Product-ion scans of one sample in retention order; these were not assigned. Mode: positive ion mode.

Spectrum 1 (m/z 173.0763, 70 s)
# M (8-33%)
64.0586, 123.9323, 156.9595
# S (>33%)
64.0252, 106.0692, 116.9315, 119.0204, 122.0422, 130.9592, 134.9412, 138.9523, 154.9354

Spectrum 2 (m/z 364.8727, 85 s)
# S (>33%)
101.0745, 129.1035, 136.0791, 157.0892, 193.0655, 209.1044, 215.1293, 225.1292, 230.1524, 279.0012, 287.1054, 339.2144, 348.1979, 350.1627

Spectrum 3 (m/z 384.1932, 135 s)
# S (>33%)
47.9669, 147.0715, 187.8071, 251.1422, 258.1096, 280.3485, 295.1931, 300.0581, 313.2009, 315.1862, 333.2120, 338.1167, 364.2626, 371.2462

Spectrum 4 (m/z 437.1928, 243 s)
# M (8-33%)
48.0219, 83.0199, 129.0656, 159.9688, 169.0958, 203.1026, 256.1161, 259.1072, 269.1138, 287.1121, 342.3941, 413.2169
# S (>33%)
136.0782, 437.1880

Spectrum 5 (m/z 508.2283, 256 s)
# M (8-33%)
241.0933, 426.8759
# S (>33%)
109.0827, 186.1125, 249.1518, 260.1967, 347.6583, 457.3030, 470.8823, 478.2031, 498.5485, 506.1799, 506.3455, 508.2230

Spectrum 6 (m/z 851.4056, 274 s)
# M (8-33%)
141.0990, 185.1267, 186.0751, 259.1557, 269.1372, 310.1328, 447.2712, 453.1776, 489.3155, 530.0701, 600.8361, 706.3820
# S (>33%)
437.1928, 438.1923

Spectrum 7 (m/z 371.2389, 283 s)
# M (8-33%)
58.9371, 115.0894, 163.0729, 178.1177, 184.0753, 206.9044, 221.9030, 259.2386, 262.0161, 323.2310, 329.1947, 363.0829
# S (>33%)
200.1459, 371.2362

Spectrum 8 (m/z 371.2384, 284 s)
# S (>33%)
50.0154, 64.0411, 174.0716, 182.9167, 203.1054, 222.1577, 228.9771, 251.9128, 252.0075, 287.0817, 329.1902, 346.2137, 353.1350, 371.2371

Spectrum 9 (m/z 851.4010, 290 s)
# W (<8%)
142.0832, 158.9694, 192.9109, 276.0920, 284.0838, 324.3977, 339.0278, 371.2345, 399.2552, 601.2644, 808.0463
# M (8-33%)
438.1885, 439.1952
# S (>33%)
437.1923

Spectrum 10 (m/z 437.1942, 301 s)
# W (<8%)
115.0873, 129.0997, 144.0279, 157.0569, 197.0293, 212.9935, 220.7757, 266.2805, 304.1115, 305.6792, 322.0700, 364.3954
# M (8-33%)
303.1184
# S (>33%)
437.1916

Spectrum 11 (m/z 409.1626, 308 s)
# M (8-33%)
76.9824, 97.0546, 155.0049, 175.0784, 192.9552, 195.0745, 227.0284, 233.0524, 268.1201, 278.1418, 339.2228, 347.6851, 365.1667
# S (>33%)
409.1616

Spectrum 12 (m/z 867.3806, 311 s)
# M (8-33%)
184.0698, 250.1513, 320.8216, 355.3550, 369.1755, 424.1970, 437.1923, 451.2092, 454.1702, 454.2674, 455.1636, 456.1689, 457.2615
# S (>33%)
453.1670

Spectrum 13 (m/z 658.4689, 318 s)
# M (8-33%)
75.9043, 136.0815, 211.1514, 246.2692, 325.2653, 331.2108, 357.9094, 421.2164, 441.2425, 569.2606, 599.3933
# S (>33%)
244.2614, 245.2596, 437.1870

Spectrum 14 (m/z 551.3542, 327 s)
# M (8-33%)
184.0691, 185.0775, 295.1989, 310.2440, 410.8305, 437.1921, 468.1527, 473.7292, 496.2468, 507.2603, 538.9431, 549.2173, 549.3691
# S (>33%)
551.3539

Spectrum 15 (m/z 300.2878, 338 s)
# M (8-33%)
106.9703, 189.0764, 241.1274, 295.1889
# S (>33%)
63.9250, 107.0567, 121.0993, 123.1176, 184.0739, 240.0951, 252.2641, 264.2647, 282.2767, 300.2851

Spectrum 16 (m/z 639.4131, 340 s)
# S (>33%)
233.0671, 295.0863, 300.1128, 393.0861, 400.1137, 415.2610, 437.1901, 525.1896, 537.6283, 581.2416, 582.2448, 637.2761, 637.3101, 639.4050

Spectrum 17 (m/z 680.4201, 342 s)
# M (8-33%)
136.0791, 185.0857, 314.1344, 331.2178, 371.3607, 385.2324, 392.2438, 523.1361, 527.2017, 541.3380, 542.3195, 544.3223
# S (>33%)
437.1912, 438.1914

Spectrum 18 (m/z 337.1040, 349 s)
# M (8-33%)
110.1029, 121.0992, 139.0390, 156.9918, 209.0351, 245.9162
# S (>33%)
54.9890, 61.0346, 78.0678, 85.9057, 130.9986, 151.0090, 167.9391, 227.0699

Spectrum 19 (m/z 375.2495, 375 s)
# S (>33%)
97.9067, 139.0368, 147.8781, 158.0378, 172.9530, 204.9777, 212.8686, 228.9771, 268.0936, 275.0684, 289.1073, 297.9839, 321.2216, 375.2473

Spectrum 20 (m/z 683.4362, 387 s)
# M (8-33%)
129.0703, 144.0458, 184.0718, 195.2300, 203.1057, 236.7345, 247.9325, 284.3242, 374.1183, 432.3141, 520.6060, 607.2686, 608.3326
# S (>33%)
683.4327

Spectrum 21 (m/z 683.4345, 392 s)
# M (8-33%)
167.0848, 193.0850, 289.1786, 294.2059, 325.1972, 413.2659, 419.1843, 454.5138, 469.2475, 508.3759, 531.3618, 586.2075, 647.8150
# S (>33%)
683.4338

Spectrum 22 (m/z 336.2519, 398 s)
# M (8-33%)
131.0025, 136.1140, 160.0269, 165.0651, 178.1257, 195.0844, 198.0076, 212.9761, 220.0847, 225.1308, 237.0835, 291.2250, 321.2127
# S (>33%)
224.1250

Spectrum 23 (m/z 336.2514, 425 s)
# W (<8%)
136.0372, 149.0196, 155.0021, 162.1293, 163.1463, 165.0086, 218.8704, 224.0769, 229.1094
# M (8-33%)
130.9969, 195.0880, 225.1307, 336.2489
# S (>33%)
224.1239

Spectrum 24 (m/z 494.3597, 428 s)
# M (8-33%)
149.1263, 155.0086, 202.1147, 263.7057, 294.8543, 316.1295, 321.3359, 323.3473, 332.2178, 338.3446, 340.3504, 381.1407
# S (>33%)
320.3282, 322.3433

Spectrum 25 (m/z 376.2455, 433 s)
# M (8-33%)
58.0520, 136.1094, 137.1106, 149.0607, 165.0037, 297.8089, 316.2461, 331.2143
# S (>33%)
147.1147, 164.1090, 204.0948, 264.1202, 265.1301, 376.2428

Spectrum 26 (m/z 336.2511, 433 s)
# W (<8%)
81.9093, 136.9296, 137.1298, 162.0104, 167.9470, 189.1011, 202.8420, 233.0642
# M (8-33%)
135.1157, 150.0945, 152.1040, 225.1295, 336.2466
# S (>33%)
224.1246

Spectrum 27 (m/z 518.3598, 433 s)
# M (8-33%)
71.9211, 151.1440, 184.0737, 205.1230, 226.8873, 264.2712, 268.1490, 346.3456, 385.0061
# S (>33%)
248.1159, 342.2607, 349.3741, 364.3502, 516.3229

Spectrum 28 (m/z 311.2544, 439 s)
# S (>33%)
52.0050, 79.9415, 99.0442, 105.0558, 127.0430, 135.0438, 154.9355, 155.1212, 161.0961, 162.0985, 163.0373, 187.0263, 189.0437, 233.0370

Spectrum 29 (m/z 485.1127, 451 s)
# M (8-33%)
104.1118, 110.1027, 184.1206, 198.9877, 268.0832, 299.2239, 328.6628, 358.0813, 367.1824, 387.2640, 448.5193, 482.3779
# S (>33%)
482.4308, 485.1075

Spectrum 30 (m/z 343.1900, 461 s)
# M (8-33%)
137.1462, 177.9321, 177.9851, 202.8960, 240.0326, 273.0930, 276.1385, 288.0670, 323.1597, 327.1082, 339.2148, 341.3134
# S (>33%)
340.3929, 341.3923

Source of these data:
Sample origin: Homo sapiens
Acquired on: maXis
Preparation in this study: Sputum extracted sequentially with ethyl acetate then methanol, dried, redissolved in methanol. Bruker maXis qTOF, water/acetonitrile gradient with 0.1% formic acid, positive mode data-dependent MS/MS.
Sample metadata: material: sputum; clinical group: cystic fibrosis; extract: ethyl acetate then methanol; method: maXis qTOF, positive mode
Data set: 4y longitudinal
MassIVE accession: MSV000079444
